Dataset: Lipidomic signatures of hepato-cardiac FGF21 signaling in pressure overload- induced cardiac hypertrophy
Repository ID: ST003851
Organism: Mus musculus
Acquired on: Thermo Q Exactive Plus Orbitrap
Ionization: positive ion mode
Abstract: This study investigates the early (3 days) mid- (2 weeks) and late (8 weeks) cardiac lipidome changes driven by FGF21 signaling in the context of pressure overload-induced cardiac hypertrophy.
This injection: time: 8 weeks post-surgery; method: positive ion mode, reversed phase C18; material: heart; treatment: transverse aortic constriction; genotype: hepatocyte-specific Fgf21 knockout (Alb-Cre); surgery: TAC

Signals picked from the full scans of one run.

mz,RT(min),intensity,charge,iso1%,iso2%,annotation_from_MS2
903.6231,5.21,3.6e6,1,55,-,
623.5041,5.21,2.5e6,-,-,-,
937.6287,5.21,2.0e6,-,-,-,
810.5052,5.21,1.8e6,-,-,-,
839.5553,5.21,1.3e6,-,-,-,
788.5225,5.25,2.8e8,1,50,12,
856.5859,5.25,1.1e7,1,52,17,PC 42:9; C50H82NO8P [M+H]+
647.5041,5.25,2.9e6,-,-,-,
764.5603,5.25,1.6e6,-,-,-,
806.5694,5.28,1.6e8,1,50,13,PC 38:6; C46H80NO8P [M+H]+
780.5554,5.28,4.1e7,1,49,-,PC 36:5; C44H78NO8P [M+H]+
756.5552,5.28,2.9e7,1,44,12,PC 34:3; C42H78NO8P [M+H]+
184.0735,5.28,5.8e6,-,-,-,
790.5752,5.28,3.3e6,1,44,-,
738.5078,5.31,2.0e6,-,-,-,
832.5861,5.34,2.1e7,1,52,15,PC 40:7; C48H82NO8P [M+H]+
762.5080,5.34,2.4e6,-,-,-,PE 38:7; C43H72NO8P [M+H]+
818.5704,5.38,9.6e6,1,51,14,C47H81NO8P+
719.5707,5.38,1.5e6,-,-,-,
575.5042,5.43,1.2e7,1,35,-,C37H68O5 [M+H-H2O]+
862.6181,5.43,4.1e6,1,52,-,
806.5907,5.43,3.2e6,-,-,-,
764.5449,5.43,2.9e6,1,36,-,
747.5181,5.43,1.8e6,-,-,-,
814.5756,5.46,5.5e6,1,47,-,
750.5082,5.46,2.2e6,-,-,-,PE 37:6; C42H72NO8P [M+H]+
782.5703,5.50,2.1e8,1,48,13,
768.5555,5.53,3.1e6,1,48,-,
804.5530,5.53,2.5e6,-,-,-,
764.5240,5.59,1.8e7,1,45,12,
814.5395,5.59,8.0e6,1,51,-,
177.1237,5.59,1.3e6,-,-,-,
738.5079,5.63,3.0e6,-,-,-,PE 36:5; C41H72NO8P [M+H]+
208.1446,5.63,1.9e6,-,-,-,
790.5396,5.69,1.2e7,1,46,-,
776.5240,5.69,6.5e6,1,49,12,
197.1287,5.69,2.3e6,-,-,-,
816.5911,5.69,1.7e6,1,47,-,
744.5550,5.75,1.1e7,1,45,-,C41H79NO8P+
794.5711,5.75,3.7e6,1,43,-,
822.6010,5.75,1.5e6,-,-,-,
858.6020,5.78,1.5e6,-,-,-,PC 42:8; C50H84NO8P [M+H]+
703.5765,5.81,1.5e8,1,42,8,
184.0734,5.81,5.5e7,1,5,-,C5H15NO4P+
806.5656,5.84,2.8e9,1,48,11,
651.5359,5.84,2.1e6,-,-,-,
790.5772,5.84,1.6e6,1,51,-,PC O-38:7; C46H80NO7P [M+H]+
740.5235,5.88,1.1e7,1,48,12,PE 36:4; C41H74NO8P [M+H]+
369.3515,5.88,3.4e6,1,25,-,C27H45+
772.5292,5.91,4.0e7,1,47,13,C45H75NO7P+
828.5511,5.91,2.3e6,1,49,-,
706.5394,5.94,1.7e7,1,39,8,PC 30:0; C38H76NO8P [M+H]+
770.5708,5.94,5.7e6,1,44,12,C43H81NO8P+
450.4306,6.00,3.5e6,-,-,-,
746.5130,6.00,1.6e6,-,-,-,
832.5843,6.03,2.0e8,1,50,13,PC 40:7; C48H82NO8P [M+H]+
854.5669,6.03,1.3e6,-,-,-,
729.5917,6.10,1.1e7,1,44,11,SM 36:2;O2; C41H81N2O6P [M+H]+
201.1598,6.10,1.6e6,-,-,-,
267.2542,6.10,1.5e6,-,-,-,
836.5445,6.13,4.0e7,1,52,14,PS 40:6; C46H78NO10P [M+H]+
951.6445,6.13,3.4e6,1,64,-,
235.1917,6.13,2.4e6,-,-,-,
190.1340,6.13,2.1e6,-,-,-,
734.5132,6.17,2.9e6,1,53,-,
792.5544,6.17,1.8e6,1,56,-,C45H79NO8P+
732.5554,6.20,4.4e7,1,43,9,
766.5754,6.20,4.7e6,1,54,-,C44H81NO7P+
651.5357,6.20,2.5e6,1,51,-,
911.5768,6.20,1.8e6,1,54,-,
858.6013,6.23,1.2e7,1,50,16,PC 42:8; C50H84NO8P [M+H]+
879.6231,6.23,7.1e6,1,60,16,
1002.6649,6.23,4.0e6,1,47,-,
946.6389,6.23,3.8e6,1,62,-,
782.5681,6.26,1.1e9,1,49,13,
764.5237,6.26,7.3e8,1,47,11,PE 38:6; C43H74NO8P [M+H]+
627.5359,6.26,4.9e7,1,43,9,
904.5920,6.26,1.2e7,1,48,17,
887.5653,6.26,9.2e6,1,52,18,
623.5044,6.26,7.8e6,1,47,11,
722.5133,6.36,5.9e6,1,52,-,
748.5293,6.36,3.5e6,-,-,-,
760.5299,6.36,1.5e6,1,50,-,
808.5841,6.39,4.0e8,1,51,14,
790.5362,6.43,4.6e8,1,44,12,
820.5848,6.43,2.7e7,1,54,13,C47H83NO8P+
649.5200,6.43,4.8e6,1,49,-,
742.5762,6.43,2.2e6,1,41,-,PC O-34:3; C42H80NO7P [M+H]+
774.5449,6.43,1.9e6,-,-,-,
705.5921,6.46,2.7e7,1,40,9,SM 34:0;O2; C39H81N2O6P [M+H]+
905.6390,6.46,5.2e6,1,59,18,
880.5912,6.46,2.3e6,1,39,-,PI 36:2; C45H83O13P [M+NH4]+
603.5354,6.49,1.2e7,1,41,9,
863.5650,6.49,2.0e6,-,-,-,
790.5736,6.52,3.1e8,1,55,15,PC O-38:7; C46H80NO7P [M+H]+
184.0735,6.52,3.7e7,1,5,-,
834.6015,6.52,1.0e7,1,51,15,PC 40:6; C48H84NO8P [M+H]+
758.5661,6.55,1.5e9,1,43,10,
577.5198,6.55,4.3e7,1,39,7,C37H69O4+
766.5583,6.55,7.6e6,1,41,8,
